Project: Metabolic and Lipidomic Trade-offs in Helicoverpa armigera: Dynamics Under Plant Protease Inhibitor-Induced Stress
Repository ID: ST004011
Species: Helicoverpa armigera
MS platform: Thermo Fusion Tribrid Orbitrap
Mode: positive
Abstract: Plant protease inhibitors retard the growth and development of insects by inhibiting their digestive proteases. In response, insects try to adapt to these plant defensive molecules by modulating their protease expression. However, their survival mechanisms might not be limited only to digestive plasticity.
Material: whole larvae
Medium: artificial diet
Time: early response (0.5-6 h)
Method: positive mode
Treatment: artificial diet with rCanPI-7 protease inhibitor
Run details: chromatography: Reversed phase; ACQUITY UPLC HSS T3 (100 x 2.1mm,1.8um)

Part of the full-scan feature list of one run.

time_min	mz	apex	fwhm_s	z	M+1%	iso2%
2.99	949.6272	9.3e4	7	-	-	-
2.99	496.3944	8.9e4	13	-	-	-
2.99	1105.6431	8.5e4	14	-	-	-
2.99	496.3010	7.9e4	14	-	-	-
2.99	496.4204	7.6e4	11	-	-	-
2.99	515.3143	6.9e4	11	-	-	-
2.99	847.5535	6.7e4	22	-	-	-
2.99	767.9567	5.9e4	13	-	-	-
2.99	1016.6287	5.7e4	9	-	-	-
2.99	602.2832	5.4e4	20	-	-	-
2.99	790.2723	5.0e4	13	-	-	-
2.99	832.5637	4.9e4	20	-	-	-
2.99	423.2752	4.8e4	29	-	-	-
3.02	303.2167	1.7e5	13	-	-	-
3.02	654.2973	1.6e5	18	1	31	-
3.02	467.3015	9.2e4	16	-	-	-
3.02	325.1986	8.6e4	14	-	-	-
3.02	688.5214	8.2e4	20	-	-	-
3.02	414.3218	6.2e4	14	-	-	-
3.02	496.2822	5.9e4	9	-	-	-
3.02	812.4848	5.5e4	11	-	-	-
3.02	390.3582	5.2e4	11	-	-	-
3.05	851.6858	1.8e5	13	1	63	-
3.05	496.3858	9.3e4	13	-	-	-
3.05	501.2854	7.2e4	14	-	-	-
3.05	850.5216	6.6e4	22	-	-	-
3.05	437.2667	5.9e4	11	-	-	-
3.05	456.2991	4.4e4	11	-	-	-
3.08	1002.6053	9.5e4	13	1	72	-
3.08	372.3475	9.4e4	14	-	-	-
3.08	539.2412	8.0e4	9	-	-	-
3.08	402.3577	7.0e4	11	-	-	-
3.08	353.1961	6.6e4	29	-	-	-
3.08	852.5371	6.4e4	27	-	-	-
3.08	399.3585	5.4e4	9	-	-	-
3.08	783.5738	5.0e4	25	-	-	-
3.11	351.2508	1.4e5	11	-	-	-
3.11	924.6038	8.5e4	7	-	-	-
3.11	511.3279	7.7e4	30	-	-	-
3.11	638.4634	6.9e4	20	-	-	-
3.11	902.6217	6.9e4	7	-	-	-
3.11	378.3346	6.8e4	11	-	-	-
3.11	347.2194	6.5e4	16	-	-	-
3.14	399.2721	2.5e5	11	-	-	-
3.14	429.2702	2.0e5	9	-	-	-
3.14	523.2675	1.9e5	12	1	35	-
3.14	288.9220	9.7e4	12	-	-	-
3.14	368.2797	5.3e4	9	-	-	-
3.17	507.2721	6.7e5	11	1	33	-
3.17	523.2461	3.3e5	11	1	30	-
3.17	405.2189	1.8e5	16	-	-	-
3.17	401.2299	1.7e5	7	-	-	-
3.17	427.2010	7.9e4	7	-	-	-
3.17	497.2577	6.8e4	9	-	-	-
3.20	342.3731	6.4e5	12	1	26	-
3.20	600.4693	2.9e5	21	-	-	-
3.20	621.3339	1.8e5	16	-	-	-
3.20	373.1928	1.6e5	16	-	-	-
3.20	423.2620	9.7e4	11	-	-	-
3.23	840.5733	4.5e5	21	1	62	-
3.23	680.3132	3.1e5	11	-	-	-
3.23	828.5394	2.7e5	54	-	-	-
3.23	544.8394	2.3e5	20	-	-	-
3.23	606.3091	2.0e5	21	-	-	-
3.23	846.5497	1.8e5	25	-	-	-
3.23	920.6201	1.5e5	9	-	-	-
3.23	1029.6236	1.1e5	7	-	-	-
3.26	522.3861	9.4e5	18	-	-	-
3.26	792.0042	5.5e5	9	2	79	-
3.26	928.6371	4.8e5	11	1	48	-
3.26	1133.6737	4.7e5	11	1	79	-
3.26	839.0060	4.2e5	14	2	71	-
3.26	1081.6591	4.0e5	5	1	54	37
3.26	525.9156	3.0e5	21	-	-	-
3.26	518.8322	3.0e5	14	-	-	-
3.26	496.3599	2.8e5	16	-	-	-
3.26	1064.6765	2.8e5	9	-	-	-
3.26	830.5551	2.3e5	50	-	-	-
3.26	1021.6222	1.4e5	18	1	77	-
3.29	523.3349	1.1e6	14	-	-	-
3.29	1066.1878	9.1e5	11	1	31	-
3.29	1054.6912	6.3e5	11	2	97	-
3.29	1052.6785	3.8e5	11	2	74	-
3.29	877.7011	3.5e5	12	1	38	-
3.29	999.6421	3.1e5	14	1	59	-
3.29	541.3276	3.1e5	12	2	67	-
3.29	802.0039	3.0e5	11	2	65	-
3.29	997.6236	2.7e5	16	1	61	-
3.29	835.9977	2.5e5	11	-	-	-
3.29	1099.6801	2.3e5	14	1	88	-
3.29	833.9911	1.8e5	9	-	-	-
3.29	1063.1799	1.8e5	9	2	179	-
3.29	202.0777	1.6e5	11	-	-	-
3.29	1123.6417	1.6e5	16	-	-	-
3.29	794.5213	1.1e5	14	-	-	-
3.29	1095.1658	1.0e5	9	-	-	-
3.29	828.0085	9.1e4	9	-	-	-
3.29	354.3560	6.8e4	16	-	-	-
3.32	975.6421	9.2e5	12	1	42	-
3.32	1045.1643	7.5e5	14	-	-	-
